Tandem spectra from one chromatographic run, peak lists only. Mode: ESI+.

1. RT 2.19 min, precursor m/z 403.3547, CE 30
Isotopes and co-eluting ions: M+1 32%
202.5866 [100], 135.1167 [75], 159.1933 [67], 191.6727 [67], 173.5623 [54]

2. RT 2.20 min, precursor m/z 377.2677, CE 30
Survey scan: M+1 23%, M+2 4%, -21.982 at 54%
377.2678 [100], 199.7578 [1]

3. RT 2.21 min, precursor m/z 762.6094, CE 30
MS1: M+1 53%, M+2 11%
325.2104 [100], 425.2464 [36], 71.9534 [32]

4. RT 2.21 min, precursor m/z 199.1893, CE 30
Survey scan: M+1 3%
199.1895 [100], 74.0965 [1], 83.0856 [1]

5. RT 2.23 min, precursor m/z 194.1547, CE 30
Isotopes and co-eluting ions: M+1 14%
194.1547 [100], 135.0445 [5], 98.0603 [1], 104.0709 [1]

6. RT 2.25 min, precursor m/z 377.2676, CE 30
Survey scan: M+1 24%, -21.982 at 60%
377.2675 [100], 199.7473 [1]

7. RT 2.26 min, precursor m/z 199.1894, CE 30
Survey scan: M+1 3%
199.1895 [100], 74.0966 [1]

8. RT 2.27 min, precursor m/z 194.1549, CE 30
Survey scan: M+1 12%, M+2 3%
194.1547 [100], 135.0445 [6], 98.0603 [1]

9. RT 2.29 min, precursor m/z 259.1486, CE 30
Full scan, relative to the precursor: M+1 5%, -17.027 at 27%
236.7828 [100], 139.0505 [96], 119.8702 [82]

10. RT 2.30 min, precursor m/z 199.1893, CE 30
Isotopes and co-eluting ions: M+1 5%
199.1894 [100], 74.0965 [1]

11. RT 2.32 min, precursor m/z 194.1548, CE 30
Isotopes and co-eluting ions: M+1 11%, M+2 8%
194.1547 [100], 135.0445 [6], 98.0605 [1]

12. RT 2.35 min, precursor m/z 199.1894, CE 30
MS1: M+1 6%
199.1895 [100], 197.2429 [1], 74.0967 [1]

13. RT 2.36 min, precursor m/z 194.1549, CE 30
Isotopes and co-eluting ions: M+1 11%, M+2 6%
194.1547 [100], 135.0446 [6], 98.0603 [1]

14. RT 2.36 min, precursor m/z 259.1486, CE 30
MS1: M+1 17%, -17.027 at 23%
227.0967 [100], 150.9879 [96], 225.0859 [88]

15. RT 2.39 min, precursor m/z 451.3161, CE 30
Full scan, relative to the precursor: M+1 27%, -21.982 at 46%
451.3159 [100], 379.2809 [2]

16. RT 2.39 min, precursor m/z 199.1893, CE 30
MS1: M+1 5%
199.1895 [100], 74.0967 [1]

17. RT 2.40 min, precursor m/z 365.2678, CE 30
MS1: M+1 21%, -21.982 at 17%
365.2674 [100], 169.1756 [1], 263.2682 [1]

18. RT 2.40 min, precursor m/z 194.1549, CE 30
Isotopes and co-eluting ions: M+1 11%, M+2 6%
194.1547 [100], 135.0445 [5], 98.0605 [1]

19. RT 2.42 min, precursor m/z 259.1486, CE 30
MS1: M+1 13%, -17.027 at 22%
202.5767 [100], 72.4663 [65], 132.3341 [60], 176.5676 [58]

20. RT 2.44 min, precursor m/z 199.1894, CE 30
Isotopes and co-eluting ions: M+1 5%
199.1895 [100], 74.0965 [1]

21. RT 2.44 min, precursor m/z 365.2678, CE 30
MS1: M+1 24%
365.2675 [100], 201.0849 [2], 125.0493 [2], 295.2976 [2]

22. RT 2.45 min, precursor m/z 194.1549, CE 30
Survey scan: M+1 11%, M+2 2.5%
194.1547 [100], 135.0446 [5], 98.0603 [1]

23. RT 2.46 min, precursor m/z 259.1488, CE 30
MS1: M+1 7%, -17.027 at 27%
102.9181 [100], 170.8783 [86], 151.7893 [85]

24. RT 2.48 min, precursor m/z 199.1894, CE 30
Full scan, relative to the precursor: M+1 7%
199.1895 [100], 74.0966 [1]

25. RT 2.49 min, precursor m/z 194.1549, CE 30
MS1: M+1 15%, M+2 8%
194.1547 [100], 135.0446 [6], 98.0603 [1]

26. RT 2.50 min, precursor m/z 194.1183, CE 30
194.1208 [100], 135.0447 [37], 98.0604 [8]

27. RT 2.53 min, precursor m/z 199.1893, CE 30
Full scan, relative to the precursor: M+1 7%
199.1895 [100], 74.0968 [1], 100.0763 [1]

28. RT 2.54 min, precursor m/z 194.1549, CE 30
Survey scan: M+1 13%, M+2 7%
194.1547 [100], 135.0446 [5], 98.0602 [1]

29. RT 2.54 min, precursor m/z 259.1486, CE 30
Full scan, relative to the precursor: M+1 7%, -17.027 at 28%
142.1271 [100], 177.9000 [83], 199.8962 [80]

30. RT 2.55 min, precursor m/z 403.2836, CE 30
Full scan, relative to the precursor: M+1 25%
403.2844 [100], 200.9334 [13], 110.8492 [6], 153.0688 [6]

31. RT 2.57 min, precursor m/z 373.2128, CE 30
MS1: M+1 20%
373.2131 [100], 337.0890 [1], 247.1596 [1], 304.1453 [1], 191.8559 [1]

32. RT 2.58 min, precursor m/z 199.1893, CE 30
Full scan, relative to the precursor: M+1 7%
199.1895 [100], 74.0966 [1], 83.0860 [1]

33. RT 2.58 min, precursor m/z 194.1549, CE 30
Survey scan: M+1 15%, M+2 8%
194.1547 [100], 135.0446 [6], 98.0602 [1], 104.0709 [1]

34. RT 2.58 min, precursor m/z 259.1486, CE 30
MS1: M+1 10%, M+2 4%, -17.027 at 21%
168.3329 [100], 137.2065 [86], 71.5800 [77], 87.2533 [76], 205.6384 [71], 91.7110 [68]

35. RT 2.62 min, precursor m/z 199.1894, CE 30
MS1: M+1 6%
199.1895 [100], 74.0967 [1]

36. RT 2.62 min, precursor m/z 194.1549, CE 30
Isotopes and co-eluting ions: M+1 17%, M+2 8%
194.1547 [100], 135.0446 [5], 98.0603 [1]

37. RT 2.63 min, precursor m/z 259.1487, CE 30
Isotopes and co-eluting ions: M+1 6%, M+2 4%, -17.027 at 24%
201.5605 [100], 186.4555 [98], 76.6538 [94]

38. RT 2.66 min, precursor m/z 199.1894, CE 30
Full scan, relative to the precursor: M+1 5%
199.1895 [100], 74.0966 [1], 83.0862 [1]

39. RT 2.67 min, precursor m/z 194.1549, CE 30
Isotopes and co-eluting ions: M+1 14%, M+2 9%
194.1547 [100], 135.0444 [5], 98.0603 [1]

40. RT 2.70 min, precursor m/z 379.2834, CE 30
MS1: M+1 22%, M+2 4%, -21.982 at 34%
379.2835 [100]

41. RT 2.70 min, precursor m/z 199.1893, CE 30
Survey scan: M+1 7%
199.1895 [100], 74.0966 [1]

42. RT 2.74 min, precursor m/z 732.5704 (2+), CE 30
376.2749 [100], 376.7767 [47], 244.1516 [31], 112.0285 [31], 339.2222 [10], 244.6542 [8], 223.0496 [8], 377.2775 [5], 321.2118 [4], 149.0128 [4], 81.0701 [3], 395.2495 [2], 83.0859 [2], 95.0860 [2], 207.1326 [2], 340.2246 [2], 265.2533 [1], 376.8318 [1]

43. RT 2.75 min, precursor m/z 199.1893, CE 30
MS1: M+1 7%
199.1895 [100], 74.0966 [1]

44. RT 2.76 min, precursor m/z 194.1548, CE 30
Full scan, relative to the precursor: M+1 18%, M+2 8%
194.1547 [100], 135.0446 [3], 98.0603 [1]

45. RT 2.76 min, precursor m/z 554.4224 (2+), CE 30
376.2747 [100], 244.1521 [39], 112.0286 [38], 376.7774 [29], 339.2220 [13], 223.0500 [9], 149.0126 [5], 244.6531 [3], 207.1336 [3], 95.4457 [2], 83.0858 [2], 692.3384 [2], 225.1101 [2], 98.8038 [2], 275.3650 [2], 79.4180 [2]

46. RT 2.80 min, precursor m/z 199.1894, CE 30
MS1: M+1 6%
199.1895 [100], 74.0965 [1]

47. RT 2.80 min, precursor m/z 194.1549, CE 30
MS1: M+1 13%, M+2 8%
194.1547 [100], 135.0445 [5], 98.0602 [1]

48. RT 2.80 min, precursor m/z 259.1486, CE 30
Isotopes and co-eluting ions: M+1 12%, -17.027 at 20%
224.5693 [100], 206.3435 [99], 124.1510 [78], 110.7574 [71]

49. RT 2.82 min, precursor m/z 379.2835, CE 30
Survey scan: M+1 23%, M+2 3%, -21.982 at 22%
379.2832 [100], 379.1694 [1], 379.3985 [1]

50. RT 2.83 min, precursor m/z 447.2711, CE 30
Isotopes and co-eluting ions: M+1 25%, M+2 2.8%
379.2835 [100], 90.9771 [36], 379.2279 [2], 296.9619 [1]

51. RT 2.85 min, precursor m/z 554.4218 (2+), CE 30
376.2747 [100], 376.7763 [28], 339.2219 [21], 244.1517 [17], 321.2114 [7], 112.0284 [6], 149.0128 [5], 207.1329 [5], 223.0497 [4], 339.2898 [4], 95.0858 [3], 83.0858 [3], 395.2484 [3], 81.0702 [3], 244.6538 [3], 357.2324 [2], 97.1016 [2], 198.1275 [2]

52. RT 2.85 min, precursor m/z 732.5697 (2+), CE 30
376.2747 [100], 376.7763 [51], 339.2219 [14], 244.1516 [13], 377.2779 [5], 321.2109 [4], 207.1330 [4], 244.6538 [3], 112.0284 [3], 149.0127 [3], 339.2897 [3], 223.0499 [3], 395.2476 [3], 340.2270 [3], 95.0857 [2], 83.0856 [2], 121.1015 [2], 97.1014 [2]

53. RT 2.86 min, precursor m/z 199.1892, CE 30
199.1894 [100], 74.0965 [1], 83.0857 [1], 100.0756 [1]

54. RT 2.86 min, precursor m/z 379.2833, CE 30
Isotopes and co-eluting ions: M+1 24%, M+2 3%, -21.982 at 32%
379.2833 [100], 197.9686 [2]

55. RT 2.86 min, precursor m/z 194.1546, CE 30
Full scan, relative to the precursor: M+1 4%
194.1547 [100], 135.0447 [3], 98.0603 [1]

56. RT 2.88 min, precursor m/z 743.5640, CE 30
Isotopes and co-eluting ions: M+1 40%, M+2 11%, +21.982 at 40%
743.5637 [100], 479.3156 [3], 405.2816 [2], 185.8813 [1]

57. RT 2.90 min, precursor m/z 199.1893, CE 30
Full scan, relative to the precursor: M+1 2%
199.1895 [100], 74.0969 [1]

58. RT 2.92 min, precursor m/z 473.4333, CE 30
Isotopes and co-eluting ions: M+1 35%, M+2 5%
88.1124 [100], 71.0859 [4]

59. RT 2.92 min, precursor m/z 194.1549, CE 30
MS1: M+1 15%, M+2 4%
194.1547 [100], 135.0445 [5], 98.0602 [1]

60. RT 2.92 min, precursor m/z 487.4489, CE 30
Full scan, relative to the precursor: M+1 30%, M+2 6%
102.1281 [100], 85.1016 [10]

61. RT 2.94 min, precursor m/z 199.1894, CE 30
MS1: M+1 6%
199.1895 [100], 74.0967 [1]

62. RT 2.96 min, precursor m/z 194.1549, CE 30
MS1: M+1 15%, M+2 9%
194.1547 [100], 135.0446 [5], 98.0603 [1]

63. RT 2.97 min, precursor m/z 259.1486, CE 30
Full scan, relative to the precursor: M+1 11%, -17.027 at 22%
201.0823 [100], 120.2659 [74], 86.3825 [73], 208.3495 [73], 142.3097 [70], 91.1224 [69], 167.7556 [69]

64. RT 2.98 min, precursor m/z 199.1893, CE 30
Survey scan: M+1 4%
199.1895 [100], 74.0965 [1], 84.0892 [1]

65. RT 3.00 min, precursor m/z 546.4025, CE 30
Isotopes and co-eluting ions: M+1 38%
202.5838 [100], 115.7106 [99], 159.4299 [98], 70.9474 [88]

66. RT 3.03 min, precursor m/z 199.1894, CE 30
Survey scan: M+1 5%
199.1895 [100], 74.0966 [1]

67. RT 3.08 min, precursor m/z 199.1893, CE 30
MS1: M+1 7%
199.1895 [100], 74.0968 [1]

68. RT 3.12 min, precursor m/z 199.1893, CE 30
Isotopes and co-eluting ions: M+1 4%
199.1895 [100], 74.0967 [1], 100.0760 [1]

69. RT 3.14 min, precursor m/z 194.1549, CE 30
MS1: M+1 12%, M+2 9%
194.1547 [100], 135.0446 [4], 98.0602 [1]

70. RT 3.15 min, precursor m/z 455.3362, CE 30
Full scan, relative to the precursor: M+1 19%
455.3360 [100], 201.5661 [2], 76.5453 [1]

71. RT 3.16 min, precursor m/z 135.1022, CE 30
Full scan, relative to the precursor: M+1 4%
73.0650 [100]

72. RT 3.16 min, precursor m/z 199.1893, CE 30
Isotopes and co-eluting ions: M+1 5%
199.1894 [100], 196.9358 [1], 74.0966 [1], 83.0857 [1]

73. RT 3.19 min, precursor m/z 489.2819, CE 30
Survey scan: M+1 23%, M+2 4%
421.2938 [100], 90.9770 [21], 304.1645 [1]

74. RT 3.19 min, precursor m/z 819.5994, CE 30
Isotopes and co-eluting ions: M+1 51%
421.2939 [100]

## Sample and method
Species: Homo sapiens
Instrument: Thermo Q Exactive Plus Orbitrap
Time: time point 10
Material: jejunum lumen supernatant
Method: CSH, positive mode
Sample: factor: Time point 10
Project: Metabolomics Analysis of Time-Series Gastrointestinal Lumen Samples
